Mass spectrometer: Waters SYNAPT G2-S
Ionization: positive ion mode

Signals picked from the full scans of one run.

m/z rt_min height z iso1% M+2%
471.309 7.16 1.4e4 1 36 -
549.359 7.16 1.2e4 1 28 -
435.288 7.16 6.5e3 - - -
553.214 7.16 2.4e3 - - -
221.115 7.22 6.4e4 - - -
391.208 7.22 3.7e4 1 23 -
489.319 7.22 3.6e4 - - -
511.301 7.22 3.2e4 1 31 -
261.110 7.22 2.3e4 1 14 -
551.198 7.22 9.1e3 - - -
671.339 7.22 7.2e3 - - -
593.385 7.22 5.9e3 - - -
453.299 7.22 5.0e3 - - -
487.303 7.22 5.0e3 - - -
469.293 7.22 4.0e3 - - -
533.188 7.22 3.7e3 - - -
509.285 7.22 3.6e3 - - -
425.303 7.22 3.4e3 - - -
405.188 7.22 3.1e3 - - -
355.263 7.29 2.5e5 1 24 -
373.273 7.29 1.7e5 - - -
431.276 7.29 1.5e5 - - -
337.252 7.29 6.1e4 1 25 6
353.247 7.29 1.3e4 - - -
375.213 7.29 1.2e4 1 21 -
159.117 7.29 1.1e4 - - -
522.284 7.29 9.7e3 - - -
263.164 7.29 8.7e3 - - -
199.148 7.29 5.2e3 - - -
128.062 7.29 4.9e3 - - -
185.132 7.29 4.4e3 - - -
161.133 7.29 4.3e3 - - -
145.101 7.29 4.2e3 - - -
173.133 7.29 4.1e3 - - -
141.070 7.29 4.0e3 - - -
335.236 7.29 3.9e3 - - -
213.164 7.29 3.7e3 - - -
245.153 7.29 3.5e3 - - -
155.086 7.29 3.3e3 - - -
181.123 7.29 3.3e3 - - -
147.117 7.29 3.2e3 - - -
133.102 7.29 3.2e3 - - -
157.101 7.29 3.1e3 - - -
463.305 7.29 2.9e3 - - -
115.055 7.29 2.9e3 - - -
119.086 7.29 2.8e3 - - -
131.086 7.29 2.8e3 - - -
175.148 7.29 2.8e3 - - -
241.195 7.29 2.6e3 - - -
225.164 7.29 2.4e3 - - -
197.132 7.29 2.4e3 - - -
223.148 7.29 2.4e3 - - -
309.258 7.29 2.3e3 - - -
227.180 7.29 2.3e3 - - -
295.242 7.29 2.2e3 - - -
429.260 7.37 3.8e4 - - -
319.242 7.37 2.0e4 1 25 -
465.283 7.37 1.5e4 - - -
484.248 7.37 8.4e3 1 37 -
371.258 7.37 6.7e3 - - -
227.143 7.37 4.6e3 - - -
518.224 7.37 2.6e3 - - -
179.085 7.37 2.5e3 - - -
169.101 7.37 2.5e3 - - -
462.266 7.43 6.7e5 1 26 -
480.277 7.43 2.2e5 1 26 9
538.279 7.43 1.4e5 1 27 9
498.287 7.43 8.0e4 1 28 11
560.261 7.43 4.7e4 1 31 -
554.245 7.43 4.6e4 1 28 12
572.217 7.43 2.2e4 1 34 47
520.269 7.43 2.0e4 1 32 -
516.297 7.43 1.4e4 1 32 -
280.110 7.43 1.4e4 2 32 -
413.265 7.43 1.1e4 1 25 -
250.611 7.43 1.1e4 - - -
209.133 7.43 1.1e4 1 18 -
570.216 7.43 1.0e4 - - -
502.258 7.43 9.2e3 - - -
259.597 7.43 7.2e3 2 36 -
465.263 7.43 6.0e3 - - -
281.108 7.43 5.9e3 2 38 -
395.254 7.43 4.8e3 - - -
552.203 7.43 4.6e3 - - -
126.022 7.43 4.3e3 - - -
279.109 7.43 4.3e3 - - -
377.229 7.43 4.0e3 - - -
183.117 7.43 3.7e3 - - -
795.922 7.43 3.7e3 1 55 -
260.595 7.43 3.4e3 2 29 -
165.070 7.43 3.3e3 - - -
536.196 7.43 3.2e3 - - -
536.236 7.43 3.2e3 1 29 -
152.062 7.43 3.1e3 - - -
828.895 7.43 3.1e3 2 136 -
211.148 7.43 2.7e3 - - -
533.323 7.43 2.6e3 - - -
153.070 7.43 2.6e3 - - -
249.148 7.43 2.6e3 - - -
475.325 7.43 2.6e3 - - -
431.297 7.43 2.3e3 - - -
253.195 7.43 2.3e3 - - -
563.229 7.43 2.2e3 - - -
473.324 7.51 2.3e4 - - -
411.324 7.51 7.8e3 - - -
439.321 7.51 7.2e3 - - -
576.234 7.51 5.5e3 - - -
457.330 7.51 5.1e3 - - -
485.325 7.51 4.0e3 - - -
187.148 7.51 3.0e3 - - -
289.178 7.51 2.7e3 - - -
171.117 7.51 2.7e3 - - -
201.164 7.51 2.5e3 - - -
450.266 7.51 2.3e3 - - -
355.263 7.57 1.1e5 - - -
233.154 7.57 3.8e3 - - -
279.157 7.57 2.7e3 - - -
415.323 7.66 1.5e4 - - -
496.311 7.66 3.5e3 - - -
461.288 7.66 2.2e3 - - -
263.129 7.72 5.6e4 - - -
173.081 7.72 1.6e4 - - -
105.070 7.72 2.9e3 - - -
623.310 7.72 2.4e3 - - -
428.175 7.78 1.1e5 - - -
595.284 7.78 4.1e3 1 35 -
313.274 7.78 2.7e3 - - -
303.157 7.78 2.5e3 - - -
389.193 7.86 1.6e4 - - -
453.187 7.86 1.5e4 - - -
437.304 7.86 9.4e3 - - -
133.064 7.86 7.3e3 - - -
465.319 7.86 5.8e3 - - -
335.220 7.86 4.0e3 - - -
413.304 7.86 2.2e3 - - -
445.294 7.92 3.5e4 - - -
269.226 7.92 1.8e4 - - -
387.177 7.92 7.7e3 - - -
483.309 7.92 7.1e3 - - -
555.290 7.92 6.5e3 1 18 -
359.219 7.92 5.5e3 - - -
546.281 7.92 2.7e3 - - -
117.960 7.92 2.1e3 - - -
279.124 8.00 4.6e4 - - -
100.957 8.00 5.5e3 - - -
115.964 8.00 4.9e3 - - -
437.193 8.06 2.3e5 - - -
119.086 8.06 1.7e4 - - -
592.263 8.06 2.2e3 1 48 -
139.988 8.15 9.9e3 - - -
165.049 8.15 7.2e3 - - -
141.984 8.15 4.2e3 - - -
565.308 8.21 4.2e4 - - -
285.204 8.21 1.8e4 - - -
570.281 8.21 8.5e3 1 36 11
315.192 8.21 3.5e3 - - -
201.164 8.21 3.3e3 - - -
249.183 8.21 3.2e3 - - -
540.305 8.27 3.0e4 - - -
476.277 8.27 7.4e3 - - -
337.235 8.27 4.1e3 - - -
285.221 8.27 3.7e3 - - -
295.101 8.35 6.9e5 - - -
464.282 8.35 1.3e4 1 31 -
643.284 8.35 1.2e4 1 31 22
623.315 8.35 6.4e3 1 36 -
583.323 8.35 5.8e3 1 34 -
279.094 8.35 5.7e3 - - -
457.231 8.35 4.4e3 - - -
621.301 8.35 4.4e3 1 30 -
522.285 8.35 4.2e3 - - -
718.532 8.35 3.6e3 - - -
603.291 8.35 2.7e3 1 47 -
307.187 8.35 2.2e3 - - -
359.240 8.41 5.9e4 - - -
343.245 8.41 1.9e4 - - -
443.296 8.41 4.2e3 - - -
487.320 8.41 3.3e3 - - -
565.312 8.41 2.5e3 - - -
581.307 8.41 2.4e3 - - -
385.273 8.50 8.4e5 1 23 -
184.074 8.50 4.5e5 1 5 -
502.292 8.50 1.4e5 1 27 -
361.273 8.50 1.3e5 1 23 -
337.273 8.50 3.0e4 1 22 -
431.297 8.50 2.7e4 - - -
125.000 8.50 1.4e4 - - -
369.354 8.50 8.9e3 - - -
128.062 8.50 3.1e3 - - -
520.339 8.56 2.5e6 1 27 -
544.338 8.56 1.3e6 1 28 -
542.321 8.56 4.1e5 1 25 -
566.320 8.56 2.0e5 - - -
240.100 8.56 1.1e4 - - -
548.297 8.56 1.0e4 - - -
753.495 8.64 1.6e5 1 35 -
388.243 8.64 4.2e4 2 41 -
478.292 8.64 4.1e4 - - -
769.470 8.64 3.4e4 1 38 -
462.268 8.64 7.0e3 - - -
